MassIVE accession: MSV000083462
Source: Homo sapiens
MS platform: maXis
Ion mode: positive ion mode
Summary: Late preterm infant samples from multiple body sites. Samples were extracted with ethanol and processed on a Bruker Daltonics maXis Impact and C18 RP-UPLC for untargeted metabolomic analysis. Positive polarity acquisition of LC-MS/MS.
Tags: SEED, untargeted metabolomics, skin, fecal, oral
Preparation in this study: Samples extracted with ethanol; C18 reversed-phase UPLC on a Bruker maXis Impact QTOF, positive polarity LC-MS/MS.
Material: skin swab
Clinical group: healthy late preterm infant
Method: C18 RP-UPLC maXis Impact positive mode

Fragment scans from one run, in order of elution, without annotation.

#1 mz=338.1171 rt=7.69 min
207.0180 218
338.1184 999

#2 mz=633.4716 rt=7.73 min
261.1164 28
262.1218 16
337.1091 9
410.1401 24
508.1980 11
630.2540 114
630.4147 9
631.2574 30
631.4438 36
633.4695 999

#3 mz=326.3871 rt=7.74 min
184.2104 17
186.2266 201
187.2281 20
326.3873 999

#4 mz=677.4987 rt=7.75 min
337.1132 215
338.1168 33
365.1457 471
366.1489 81
677.4978 999

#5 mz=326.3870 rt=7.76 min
184.2100 21
186.2270 242
187.2305 25
326.3870 999

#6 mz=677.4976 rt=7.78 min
337.1123 224
338.1167 36
365.1459 432
366.1499 81
677.4985 999

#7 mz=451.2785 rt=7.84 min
229.1658 43
233.1602 67
395.2206 109
435.3340 72
448.3166 48
451.2767 999

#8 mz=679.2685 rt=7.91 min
337.1135 463
338.1171 86
365.1456 999
366.1477 185
677.4102 43
677.4971 844

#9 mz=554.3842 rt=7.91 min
551.3927 29
552.3452 30
554.3852 999

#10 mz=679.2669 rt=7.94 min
337.1133 461
338.1196 109
365.1448 999
366.1480 235
677.4971 330

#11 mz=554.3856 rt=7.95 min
551.3603 56
551.3981 67
554.3843 999

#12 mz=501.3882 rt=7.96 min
261.1149 7
499.3861 29
501.3878 999

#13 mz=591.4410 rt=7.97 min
411.3716 999
412.3762 282
413.3776 48
429.3816 50
589.4424 458

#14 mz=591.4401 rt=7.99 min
411.3721 999
412.3758 293
413.3817 85
589.4421 650

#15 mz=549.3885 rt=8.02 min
233.0833 31
337.1109 227
338.1169 41
546.4219 308
547.3723 51
547.4182 63
549.3891 999

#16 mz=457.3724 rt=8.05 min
119.0874 73
121.1001 63
133.1047 48
135.0810 45
135.1213 110
149.1375 70
173.1357 58
187.1492 48
189.1649 57
193.1626 49
203.1470 45
215.1448 73
231.1819 48
265.2058 45
393.3601 44
403.3358 121
404.3535 47
421.2979 45
421.3572 724
422.3595 296
437.3504 133
438.3571 48
439.3669 311
440.3677 85
441.3769 56
455.3611 999

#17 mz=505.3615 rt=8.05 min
502.3912 555
503.3901 160
505.3617 999

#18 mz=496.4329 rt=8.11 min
89.0630 149
365.1942 292
439.2076 332
441.2170 423
493.3383 999
494.3426 332

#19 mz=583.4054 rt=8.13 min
267.1606 34
337.1103 31
580.3760 22
583.4045 999

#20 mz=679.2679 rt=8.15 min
337.1134 555
338.1167 89
365.1441 999
366.1480 252
677.4924 76

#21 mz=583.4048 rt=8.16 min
580.8996 17
581.3925 24
583.4055 999

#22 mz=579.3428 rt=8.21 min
152.9968 92
162.9827 65
180.9937 416
199.0052 105
216.9942 68
219.0103 99
235.0053 404
237.0578 89
244.9904 210
263.0013 999
264.0029 78
319.0638 153
375.1298 41
393.1410 44
449.2013 87

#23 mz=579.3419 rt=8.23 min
152.9977 67
162.9828 85
180.9936 488
199.0049 87
216.9944 62
219.0108 81
235.0060 339
236.0100 43
237.0577 88
244.9903 194
263.0015 999
264.0047 94
319.0645 154
375.1295 48
393.1382 59
449.2038 74

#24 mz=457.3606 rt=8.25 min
127.0403 67
149.0665 77
199.0327 105
217.0468 62
437.3513 49
455.3551 56
457.3608 999

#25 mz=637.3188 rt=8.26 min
147.1197 63
337.0299 210
393.0951 335
394.0996 46
469.1289 49
525.1918 264
526.1962 85
581.2553 999
582.2592 330
583.2609 63
637.3178 393

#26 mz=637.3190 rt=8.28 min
147.1206 79
239.0509 46
337.0312 270
393.0949 377
394.0995 66
469.1281 57
525.1915 310
526.1931 94
581.2551 999
582.2592 330
583.2617 68
637.3185 360

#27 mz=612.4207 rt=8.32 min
269.1406 29
315.1057 27
337.1059 24
561.2498 34
609.4218 45
609.9284 40
612.4263 999

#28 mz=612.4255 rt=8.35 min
180.9925 17
561.2478 19
563.3903 31
609.3443 16
609.4287 21
612.4263 999

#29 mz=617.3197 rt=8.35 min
167.0734 46
179.0729 69
259.0405 98
269.1426 149
289.9490 61
291.9465 55
315.1020 258
331.0971 84
331.9573 77
333.1128 53
333.9571 55
351.1477 40
351.9634 77
353.9656 44
389.1784 106
393.9792 140
413.9870 145
415.9837 111
455.9977 155
457.9905 79
476.0037 146
477.9979 371
487.1828 41
515.2495 37
540.0155 831
543.2409 58
558.0276 295
561.2612 87
562.2733 33
613.9284 80
614.4250 60
615.3954 37
615.4493 37
617.3201 999

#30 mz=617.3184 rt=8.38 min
167.0726 39
177.0329 57
179.0725 100
259.0388 136
269.1426 234
275.0352 88
289.9498 62
291.9373 41
315.1024 273
316.1075 39
331.0984 68
331.9626 94
333.1133 53
333.9566 45
337.1121 45
351.9666 55
353.9600 53
389.1765 144
390.1808 46
393.9782 133
395.9680 49
413.9861 63
415.9812 136
455.9986 142
458.0013 41
476.0000 227
477.9977 347
487.1853 46
540.0170 839
543.2477 68
558.0267 287
561.2526 104
562.2589 48
613.9267 83
614.4380 90
617.3173 999

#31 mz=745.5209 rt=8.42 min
337.1139 27
338.1098 17
430.2927 15
743.4391 19
745.5209 999

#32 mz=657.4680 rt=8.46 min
655.4583 15
657.4655 999

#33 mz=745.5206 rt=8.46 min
337.1093 50
338.1086 58
365.1451 63
745.5212 999

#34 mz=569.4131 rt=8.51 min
102.0930 16
123.1163 41
311.2951 22
368.3589 106
369.3622 20
567.3774 42
569.4135 999

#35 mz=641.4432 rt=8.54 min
325.1987 33
337.1136 47
638.4345 19
639.4033 42
639.4466 37
641.4456 999

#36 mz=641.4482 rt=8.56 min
117.0915 19
325.1709 11
325.2068 35
337.1112 18
639.3671 13
639.4354 19
641.4464 999

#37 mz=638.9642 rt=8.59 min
325.2044 999
337.1083 642
447.3019 583
505.3420 454
635.4960 529
637.3922 464
637.4269 529

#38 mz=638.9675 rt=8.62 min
233.1779 586
325.1992 601
337.1134 999
635.4279 594
635.4932 558
637.4304 644

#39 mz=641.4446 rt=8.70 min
133.0879 54
325.2019 113
337.1088 101
365.1449 41
638.3577 48
638.4190 71
638.5245 43
639.3505 43
639.3954 103
639.4415 68
641.4449 999

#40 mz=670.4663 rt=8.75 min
365.1456 19
667.4149 51
667.4857 32
667.5214 48
668.4164 32
668.5299 24
670.4661 999
